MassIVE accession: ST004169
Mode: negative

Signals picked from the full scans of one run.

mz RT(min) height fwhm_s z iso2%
297.152 27.06 1.0e5 12 - -
232.046 27.06 9.7e4 24 - -
225.024 27.09 1.8e5 26 - -
235.009 27.09 1.3e5 24 - -
105.018 27.09 8.9e4 12 - -
150.000 27.12 7.7e5 110 - -
159.001 27.12 1.8e5 102 - -
208.038 27.12 1.5e5 22 - -
357.047 27.12 1.2e5 46 - -
110.071 27.12 1.1e5 14 - -
282.016 27.12 9.9e4 16 - -
83.024 27.16 1.1e6 14 - -
125.002 27.16 6.4e5 37 - -
275.031 27.16 1.7e5 41 - -
278.042 27.16 1.3e5 61 - -
192.030 27.16 1.1e5 34 - -
818.551 27.16 1.0e5 15 - -
162.029 27.16 8.4e4 16 - -
160.507 27.19 1.3e5 18 - -
312.026 27.19 1.2e5 22 - -
238.046 27.19 1.2e5 61 - -
194.019 27.22 3.0e5 45 - -
137.011 27.22 3.0e5 20 - -
156.065 27.22 1.7e5 28 - -
237.004 27.22 1.2e5 29 - -
325.183 27.22 1.1e5 18 - -
181.026 27.26 2.5e5 77 - -
251.050 27.26 1.3e5 36 - -
125.059 27.26 9.0e4 22 - -
173.117 27.29 1.1e5 14 - -
83.012 27.29 1.1e5 28 - -
199.133 27.29 1.0e5 24 - -
124.994 27.32 7.0e5 10 - -
164.003 27.32 2.4e5 26 - -
204.017 27.32 1.8e5 51 - -
208.012 27.32 1.7e5 14 - -
316.021 27.32 1.2e5 22 - -
237.025 27.36 1.5e5 24 - -
225.023 27.36 1.3e5 22 - -
239.139 27.36 1.2e5 34 - -
303.037 27.36 1.0e5 42 - -
197.080 27.36 9.6e4 18 - -
137.011 27.39 2.9e5 17 - -
123.001 27.39 1.3e5 12 - -
183.101 27.39 1.2e5 12 - -
149.509 27.39 1.1e5 28 - -
183.003 27.39 9.0e4 14 - -
210.041 27.42 1.1e5 18 - -
164.016 27.46 2.1e5 30 - -
205.007 27.46 1.2e5 28 - -
324.984 27.46 1.1e5 39 - -
337.021 27.46 1.0e5 16 - -
102.008 27.49 2.9e5 88 - -
148.009 27.49 1.8e5 79 - -
211.025 27.49 9.6e4 16 - -
162.006 27.52 1.5e5 26 - -
137.509 27.52 1.3e5 20 - -
99.044 27.55 1.2e5 12 - -
245.021 27.55 8.7e4 10 - -
132.055 27.59 6.0e5 16 - -
107.035 27.59 5.8e5 12 - -
275.031 27.59 1.7e5 18 - -
162.029 27.59 1.5e5 10 - -
116.024 27.59 1.4e5 12 - -
406.042 27.59 1.2e5 12 - -
143.934 27.59 1.2e5 16 - -
222.041 27.62 8.0e5 14 - -
164.003 27.62 1.6e5 14 - -
641.569 27.62 1.2e5 24 - -
226.991 27.62 1.1e5 18 - -
136.008 27.65 2.2e5 8 - -
303.026 27.65 1.7e5 59 - -
124.993 27.68 7.3e5 28 - -
208.016 27.68 3.9e5 51 - -
173.993 27.68 1.2e5 24 - -
193.025 27.72 1.5e5 18 - -
170.081 27.72 1.5e5 12 - -
248.032 27.75 1.2e5 12 - -
250.036 27.75 1.0e5 12 - -
161.509 27.79 1.4e5 20 - -
125.013 27.79 1.1e5 12 - -
106.040 27.82 1.6e6 8 - -
107.035 27.82 4.1e5 6 - -
285.269 27.82 1.3e5 14 - -
83.012 27.82 8.9e4 12 - -
149.987 27.88 4.8e5 45 - -
